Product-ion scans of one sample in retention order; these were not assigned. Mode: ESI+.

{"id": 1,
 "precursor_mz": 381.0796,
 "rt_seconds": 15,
 "mz": [381.0805,265.0783,205.0680,203.0526,202.0602,201.0529,200.0441,194.0698,193.0593,192.0489,191.0396,171.0409,161.0276,156.0354],
 "intensity": [6,6,42,100,27,24,11,8,5,9,6,7,5,9]}

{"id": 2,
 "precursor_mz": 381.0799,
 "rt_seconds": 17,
 "mz": [223.0680,205.0679,204.0543,203.0526,202.0600,201.0536,200.0448,194.0688,193.0607,192.0478,171.0402,156.0358,146.0818,129.0325],
 "intensity": [4,37,3,100,17,16,7,5,6,6,3,4,3,3]}

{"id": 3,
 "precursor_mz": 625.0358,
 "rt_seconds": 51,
 "mz": [623.0319,622.0290,558.0164,540.0061,477.9893,475.9937,455.9887,393.9699],
 "intensity": [17,100,4,11,4,3,2,2]}

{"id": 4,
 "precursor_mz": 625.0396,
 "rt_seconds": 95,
 "mz": [623.0319,622.0292,558.0173,540.0063,477.9895,475.9941,393.9717],
 "intensity": [20,100,4,11,4,3,2]}

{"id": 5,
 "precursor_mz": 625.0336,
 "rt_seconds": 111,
 "mz": [623.0318,622.0289,558.0165,540.0056,477.9904,475.9926,455.9876],
 "intensity": [18,100,4,11,5,2,2]}

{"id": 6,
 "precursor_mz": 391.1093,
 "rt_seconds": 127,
 "mz": [365.0745,273.0300,255.0181,249.0281,237.0070,196.0903,195.0885,163.0383,161.0120,145.0298,143.0019,138.0655,135.0446,124.9915],
 "intensity": [3,7,7,3,4,6,100,21,3,7,6,11,4,7]}

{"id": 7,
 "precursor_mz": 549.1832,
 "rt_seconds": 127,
 "mz": [196.0902,195.0879,164.0430,163.0394,138.0665],
 "intensity": [10,100,3,26,3]}

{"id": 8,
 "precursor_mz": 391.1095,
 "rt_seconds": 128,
 "mz": [287.0659,273.0280,267.0319,237.0032,196.0965,195.0888,163.0389,161.0140,142.9998,138.0636,135.0447,124.9929,117.0328],
 "intensity": [17,12,5,8,10,100,29,6,7,12,5,5,10]}

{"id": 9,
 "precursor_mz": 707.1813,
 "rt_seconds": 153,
 "mz": [644.0145,622.0289,314.0829,313.0678,296.0643,295.0611,269.0786],
 "intensity": [16,11,5,12,14,100,7]}

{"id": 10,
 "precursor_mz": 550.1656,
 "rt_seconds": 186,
 "mz": [548.0453,360.1122,359.1101,358.1033,356.1083,355.1067,332.1242,328.1098,327.1094,266.0783,196.0721,186.0893,185.0798],
 "intensity": [6,7,26,100,5,12,16,9,30,5,8,8,5]}

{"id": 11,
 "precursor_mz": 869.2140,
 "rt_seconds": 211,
 "mz": [515.1188,499.1257,338.0968,337.0918,325.0675,314.0778,313.0739,297.0760,296.0636,295.0591,273.0619,269.0842,164.0417,163.0392],
 "intensity": [6,3,6,22,5,3,10,4,10,48,7,3,11,100]}

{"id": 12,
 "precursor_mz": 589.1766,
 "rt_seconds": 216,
 "mz": [558.0219,428.1503,427.1456,338.0940,337.0847,253.0927,235.0803,207.0892,181.0466,164.0443,163.0396],
 "intensity": [9,7,19,6,16,23,10,10,5,10,100]}

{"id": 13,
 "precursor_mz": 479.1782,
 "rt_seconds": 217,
 "mz": [318.1255,317.1249,302.0999,260.1016,163.0403],
 "intensity": [16,100,3,7,5]}

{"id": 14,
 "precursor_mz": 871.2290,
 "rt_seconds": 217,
 "mz": [609.1418,499.1271,435.0938,337.0936,325.0725,319.0847,313.0695,297.0743,296.0658,295.0597,273.0606,164.0442,163.0397,139.0399],
 "intensity": [8,5,4,19,4,5,8,9,4,45,8,10,100,5]}

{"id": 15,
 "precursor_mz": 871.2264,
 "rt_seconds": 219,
 "mz": [515.1175,499.1255,435.0980,337.0934,325.0690,323.0494,319.0846,313.0710,297.0734,296.0622,295.0604,273.0612,164.0441,163.0396],
 "intensity": [5,8,5,19,4,5,8,10,8,7,36,5,9,100]}

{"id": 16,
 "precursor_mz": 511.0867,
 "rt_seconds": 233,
 "mz": [340.0543,339.0484,338.0382,337.0341,322.0403,321.0396,291.0264,263.0341,163.0409],
 "intensity": [5,20,20,100,10,64,8,7,9]}

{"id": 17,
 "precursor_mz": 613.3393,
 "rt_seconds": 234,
 "mz": [613.3406,163.0379],
 "intensity": [100,12]}

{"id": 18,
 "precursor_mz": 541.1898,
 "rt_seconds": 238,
 "mz": [541.1899,539.1147,521.1110,510.1723,379.0898,378.0858,377.0843,359.0749,348.0974,347.0952,216.0756,215.0548,185.0199,163.0386],
 "intensity": [98,61,11,7,7,22,100,18,9,24,17,13,13,32]}

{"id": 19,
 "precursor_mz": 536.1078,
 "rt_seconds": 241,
 "mz": [521.1050,393.0486,378.0877,377.0829,361.0224,359.0709,273.0332,215.0535,185.0210,181.0492,164.0446,163.0391,145.0281,135.0447],
 "intensity": [8,7,14,88,7,14,9,16,12,8,12,100,9,13]}

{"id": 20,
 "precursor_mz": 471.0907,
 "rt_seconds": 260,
 "mz": [360.0093,355.1005,333.0628,331.1548,313.0774,312.0836,311.0811,217.1042,211.1696,209.0797,195.0881,163.0392,150.0137,147.0448],
 "intensity": [4,3,11,3,5,16,100,2,8,3,5,6,2,2]}

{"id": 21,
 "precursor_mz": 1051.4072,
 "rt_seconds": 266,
 "mz": [649.2248,525.1072,488.1651,487.1646,326.1181,325.1137,319.2272,289.0913,163.0605,146.0544,145.0501,127.0395,97.0294,85.0316],
 "intensity": [5,4,4,16,19,100,10,7,56,4,35,6,4,6]}

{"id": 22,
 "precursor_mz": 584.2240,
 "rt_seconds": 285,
 "mz": [584.2246,558.0179,503.6941,503.1971,423.1754,422.6725,422.1709,399.1721,363.0599,321.0512,279.0402,272.0663,263.0635,191.0352],
 "intensity": [30,12,19,40,16,46,100,13,14,19,20,21,12,13]}

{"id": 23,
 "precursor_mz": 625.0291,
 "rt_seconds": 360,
 "mz": [623.0318,622.0287,558.0167,540.0057,477.9901,475.9957,455.9872,393.9708],
 "intensity": [18,100,4,12,4,2,2,2]}

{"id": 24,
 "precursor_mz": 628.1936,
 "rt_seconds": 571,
 "mz": [372.0981,371.1016,359.0283,357.0685,356.0713,355.0695,300.0627,299.0627,286.0120,285.0097,281.0514,225.0420,224.0649,223.0636],
 "intensity": [9,20,31,18,33,100,19,50,9,36,12,27,13,40]}

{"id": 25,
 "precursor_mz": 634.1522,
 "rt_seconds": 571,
 "mz": [634.1522,359.0676,358.0680,357.0663,356.0735,300.0650,299.0670,285.0150,225.0589],
 "intensity": [100,6,7,10,10,9,5,5,13]}

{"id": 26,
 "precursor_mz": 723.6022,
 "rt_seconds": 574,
 "mz": [723.6013],
 "intensity": [100]}

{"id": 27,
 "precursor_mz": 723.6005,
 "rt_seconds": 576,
 "mz": [723.5997,721.4691,625.5322,603.5359,601.5078,135.1238],
 "intensity": [100,2,2,2,2,1]}

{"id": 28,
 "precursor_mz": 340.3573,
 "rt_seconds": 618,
 "mz": [340.3581,228.2321,102.0922],
 "intensity": [100,4,8]}

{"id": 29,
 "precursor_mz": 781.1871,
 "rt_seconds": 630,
 "mz": [781.1853,431.0930,374.0989,373.0961,359.0238,357.0690,356.0700,355.0670,301.0602,299.0657,184.0740],
 "intensity": [100,4,5,7,5,7,10,8,5,7,42]}

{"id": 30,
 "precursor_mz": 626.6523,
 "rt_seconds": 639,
 "mz": [625.0331,624.0334,623.0326,560.0189,559.0186,542.0132,541.0105,540.0170,478.9963,477.9956,476.9960,456.9863,331.9601,190.9036],
 "intensity": [9,77,100,5,5,14,17,4,5,5,3,5,3,5]}

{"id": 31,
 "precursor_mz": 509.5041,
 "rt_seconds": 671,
 "mz": [509.5001,311.3151,310.3112,300.3084,299.3071,283.2829,282.2796,281.2916,271.2725,255.2509,254.2470,253.2632,226.2157,225.2313],
 "intensity": [6,8,22,6,20,30,92,12,18,21,100,16,17,5]}

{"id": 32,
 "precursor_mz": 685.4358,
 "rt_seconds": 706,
 "mz": [685.4355],
 "intensity": [100]}

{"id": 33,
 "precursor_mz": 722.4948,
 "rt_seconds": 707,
 "mz": [686.4393,685.4359,664.4557,663.4529,608.3958,607.3903,552.3323,551.3286,496.2679,495.2670],
 "intensity": [23,100,4,8,4,10,5,11,3,8]}

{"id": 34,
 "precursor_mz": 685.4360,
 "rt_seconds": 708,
 "mz": [685.4357],
 "intensity": [100]}

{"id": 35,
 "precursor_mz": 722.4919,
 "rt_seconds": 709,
 "mz": [686.4385,685.4359,664.4535,663.4526,608.3950,607.3898,552.3336,551.3278,496.2645,495.2653,439.2006],
 "intensity": [21,100,3,7,3,9,4,11,3,8,2]}

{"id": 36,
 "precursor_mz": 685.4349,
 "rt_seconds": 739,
 "mz": [685.4338,295.8962,216.0011],
 "intensity": [100,5,6]}

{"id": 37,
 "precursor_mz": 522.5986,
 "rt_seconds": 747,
 "mz": [522.5969,115.9618],
 "intensity": [100,5]}

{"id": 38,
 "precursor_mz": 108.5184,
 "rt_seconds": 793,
 "mz": [106.0158,102.9572,101.9488,99.9472,97.0094,92.9488,90.9447,88.0053,72.9389,57.9384],
 "intensity": [71,52,36,16,94,18,17,29,21,100]}

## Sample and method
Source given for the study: food fermentation metagenome
Mass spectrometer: maXis
Preparation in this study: Standard ethanol extraction; C18 reversed-phase UHPLC; Bruker maXis Impact QTOF, positive mode data-dependent MS/MS.
Study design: Beverage samples (teas, coffees, juices, sodas, milks, beers, wines, fermented drinks) were profiled by untargeted LC-MS/MS after ethanol extraction. The study catalogues food metabolomes for a food ontology; there is no treatment design.
Material: Guayusa Tea; unsweetened guava; Runa
Method: C18 UHPLC, positive mode, maXis Impact
Extract: ethanol
Beverage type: tea
Title: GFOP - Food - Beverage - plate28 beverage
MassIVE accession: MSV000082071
